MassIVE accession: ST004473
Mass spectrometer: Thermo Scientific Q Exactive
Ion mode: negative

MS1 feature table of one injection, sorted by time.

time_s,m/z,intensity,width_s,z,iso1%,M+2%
459,182.923,4.6e4,54,-,-,-
461,246.898,9.2e4,70,-,-,-
461,173.957,4.5e4,61,-,-,-
461,231.135,3.6e4,12,-,-,-
462,141.070,1.3e5,13,-,-,-
462,156.001,1.2e5,108,-,-,-
463,114.031,4.5e4,9,-,-,-
463,97.004,4.4e4,7,-,-,-
465,255.089,1.9e5,9,-,-,-
465,435.152,1.2e5,7,1,24,-
465,375.131,9.3e4,9,-,-,-
466,180.926,1.4e5,57,-,-,-
466,156.965,7.3e4,60,-,-,-
466,185.043,6.1e4,10,-,-,-
466,262.929,4.9e4,71,-,-,-
469,140.964,1.2e5,15,-,-,-
469,88.998,5.8e4,16,-,-,-
471,196.994,1.1e5,98,-,-,-
471,313.098,6.7e4,10,-,-,-
471,286.891,6.5e4,51,-,-,-
471,114.936,4.1e4,46,-,-,-
471,352.863,3.7e4,54,-,-,-
472,359.152,7.8e4,12,1,38,-
474,176.984,1.4e5,48,-,-,-
474,248.895,3.6e4,52,-,-,-
475,205.098,2.0e5,9,-,-,-
475,307.113,4.3e4,10,-,-,-
475,136.863,3.7e4,16,-,-,-
477,114.936,3.8e4,29,-,-,-
478,222.937,7.4e4,73,-,-,-
478,235.073,7.4e4,12,-,-,-
478,281.108,6.1e4,15,-,-,-
478,100.986,4.5e4,77,-,-,-
478,118.952,4.0e4,60,-,-,-
480,232.979,5.1e4,85,-,-,-
481,141.071,1.3e5,12,-,-,-
481,163.082,5.8e4,22,-,-,-
482,210.041,4.1e4,16,-,-,-
484,101.981,6.4e4,62,-,-,-
484,145.971,4.5e4,61,-,-,-
488,144.975,3.8e4,57,-,-,-
490,182.989,3.8e4,105,-,-,-
490,268.925,3.7e4,54,-,-,-
491,176.984,1.2e5,13,-,-,-
491,204.913,4.6e4,54,-,-,-
493,94.951,4.1e4,46,-,-,-
493,136.863,3.8e4,14,-,-,-
494,218.006,9.9e4,30,-,-,-
496,259.113,7.5e4,16,1,20,-
497,171.114,3.8e5,9,-,-,-
497,115.007,3.8e4,122,-,-,-
497,153.103,3.8e4,9,-,-,-
498,276.062,2.1e5,10,-,-,-
498,127.001,2.0e5,119,-,-,-
498,141.070,1.6e5,10,-,-,-
498,244.100,1.1e5,10,-,-,-
498,194.046,9.0e4,13,-,-,-
498,298.044,8.7e4,11,-,-,-
498,364.124,7.5e4,9,-,-,-
498,278.059,7.2e4,10,-,-,-
498,445.200,6.6e4,7,-,-,-
498,320.026,6.1e4,11,-,-,-
498,136.991,5.9e4,148,-,-,-
498,89.051,4.8e4,6,-,-,-
500,322.077,3.0e5,9,-,-,-
500,303.081,2.3e5,10,1,11,-
500,240.085,2.1e5,11,-,-,-
500,322.089,1.7e5,11,1,15,-
500,219.101,1.4e5,9,-,-,-
500,459.196,1.1e5,7,-,-,-
500,159.066,8.8e4,6,-,-,-
500,382.110,7.8e4,10,-,-,-
500,318.029,7.2e4,9,-,-,-
500,321.081,6.6e4,9,-,-,-
500,346.050,5.5e4,10,-,-,-
500,183.005,5.5e4,118,-,-,-
500,344.071,4.4e4,10,-,-,-
501,151.061,6.0e4,27,-,-,-
501,256.996,5.3e4,29,-,-,-
501,302.060,4.6e4,10,-,-,-
501,262.067,3.9e4,13,-,-,-
501,236.992,3.7e4,59,-,-,-
501,368.032,3.7e4,11,-,-,-
503,181.073,1.1e5,10,-,-,-
504,336.136,7.5e4,13,-,-,-
504,217.998,4.3e4,9,-,-,-
507,123.989,8.4e4,67,-,-,-
508,162.960,1.9e5,58,-,-,-
508,176.984,1.1e5,10,-,-,-
510,204.971,2.2e5,54,-,-,-
510,140.964,1.6e5,27,-,-,-
510,228.932,1.5e5,59,-,-,-
510,246.981,1.2e5,51,-,-,-
510,143.991,1.1e5,49,-,-,-
510,270.943,1.1e5,55,-,-,-
510,244.906,3.7e4,49,-,-,-
511,188.939,1.0e5,58,-,-,-
511,294.904,6.2e4,17,-,-,-
511,286.974,5.7e4,49,-,-,-
511,299.006,5.0e4,33,-,-,-
511,310.935,4.6e4,52,-,-,-
511,334.897,4.3e4,49,-,-,-
511,206.950,4.0e4,54,-,-,-
511,328.985,3.6e4,45,-,-,-
513,171.114,2.1e5,10,1,7,-
514,152.996,1.0e5,11,-,-,-
516,139.015,5.4e4,19,-,-,-
516,161.036,5.2e4,88,-,-,-
516,331.029,4.1e4,10,-,-,-
517,307.068,1.1e5,18,-,-,-
517,160.062,9.8e4,10,-,-,-
517,156.005,6.0e4,95,-,-,-
517,72.008,5.6e4,14,-,-,-
517,202.987,3.6e4,57,-,-,-
518,225.065,3.0e5,11,-,-,-
518,148.952,5.8e4,118,-,-,-
518,283.023,4.9e4,13,-,-,-
520,142.066,3.3e5,11,-,-,-
520,261.041,2.2e5,13,-,-,-
520,204.080,1.3e5,13,-,-,-
520,253.033,1.1e5,23,-,-,-
520,183.103,9.2e4,153,-,-,-
520,280.013,9.1e4,14,-,-,-
520,158.939,8.1e4,18,-,-,-
520,200.048,5.4e4,10,-,-,-
520,157.077,5.3e4,15,-,-,-
520,189.077,3.7e4,49,-,-,-
521,285.086,3.9e5,14,1,14,-
521,260.060,3.7e5,14,1,12,-
521,390.144,3.1e5,10,1,20,-
521,118.066,3.1e5,11,1,10,-
521,286.067,2.1e5,20,-,-,-
521,417.323,1.6e5,30,-,-,-
521,169.087,1.0e5,156,-,-,-
521,146.061,1.0e5,18,-,-,-
521,391.125,9.6e4,13,-,-,-
521,280.050,9.4e4,17,-,-,-
521,412.126,9.1e4,10,-,-,-
521,429.155,8.5e4,10,-,-,-
521,302.107,8.4e4,10,-,-,-
521,288.060,8.1e4,13,-,-,-
521,338.037,7.6e4,10,-,-,-
521,577.205,6.8e4,8,-,-,-
521,125.036,6.7e4,131,-,-,-
521,159.093,6.7e4,11,-,-,-
521,433.136,6.5e4,11,-,-,-
521,205.050,6.3e4,17,-,-,-
521,130.066,6.1e4,11,-,-,-
521,263.038,5.9e4,14,-,-,-
521,299.071,5.7e4,11,-,-,-
521,155.071,5.6e4,17,-,-,-
521,160.936,5.2e4,14,-,-,-
521,232.059,4.6e4,10,-,-,-
521,344.027,4.2e4,17,-,-,-
521,578.186,3.9e4,7,-,-,-
521,236.953,3.8e4,44,-,-,-
521,452.118,3.7e4,14,-,-,-
521,101.040,3.5e4,16,-,-,-
523,105.989,3.8e5,104,-,-,-
523,249.049,3.3e5,20,1,11,-
523,119.050,3.1e5,16,-,-,-
523,329.151,3.0e5,11,1,25,-
523,222.030,2.7e5,16,1,10,35
523,445.092,2.6e5,11,1,27,45
523,248.054,2.4e5,16,1,16,16
523,368.162,1.6e5,10,-,-,-
523,72.009,1.2e5,14,-,-,-
523,328.078,1.1e5,18,-,-,-
523,94.005,1.0e5,121,-,-,-
523,109.041,7.9e4,125,-,-,-
523,265.148,7.9e4,21,-,-,-
523,235.974,6.8e4,48,-,-,-
523,341.032,6.0e4,14,-,-,-
523,89.051,5.9e4,18,-,-,-
523,98.949,4.9e4,27,-,-,-
523,115.921,4.9e4,11,-,-,-
523,550.149,4.8e4,7,-,-,-
523,262.023,4.7e4,16,-,-,-
523,138.988,4.7e4,15,-,-,-
523,172.142,4.3e4,36,-,-,-
523,379.045,4.3e4,10,-,-,-
523,385.071,4.2e4,10,-,-,-
523,367.107,4.1e4,10,-,-,-
523,334.153,4.0e4,8,-,-,-
524,106.041,3.5e5,7,-,-,-
524,125.900,3.5e5,21,-,-,-
524,116.035,3.5e5,10,-,-,-
524,134.865,3.1e5,25,-,-,-
524,125.899,2.2e5,21,-,-,-
524,322.061,2.0e5,16,-,-,-
524,134.866,1.9e5,23,-,-,-
524,130.051,1.5e5,26,-,-,-
524,136.863,1.4e5,21,-,-,-
524,143.071,1.4e5,11,-,-,-
524,262.049,1.1e5,16,-,-,-
524,127.897,1.1e5,21,-,-,-
524,202.989,9.2e4,8,-,-,-
524,457.097,7.9e4,16,-,-,-
524,538.193,6.3e4,10,-,-,-
524,130.061,6.0e4,105,-,-,-
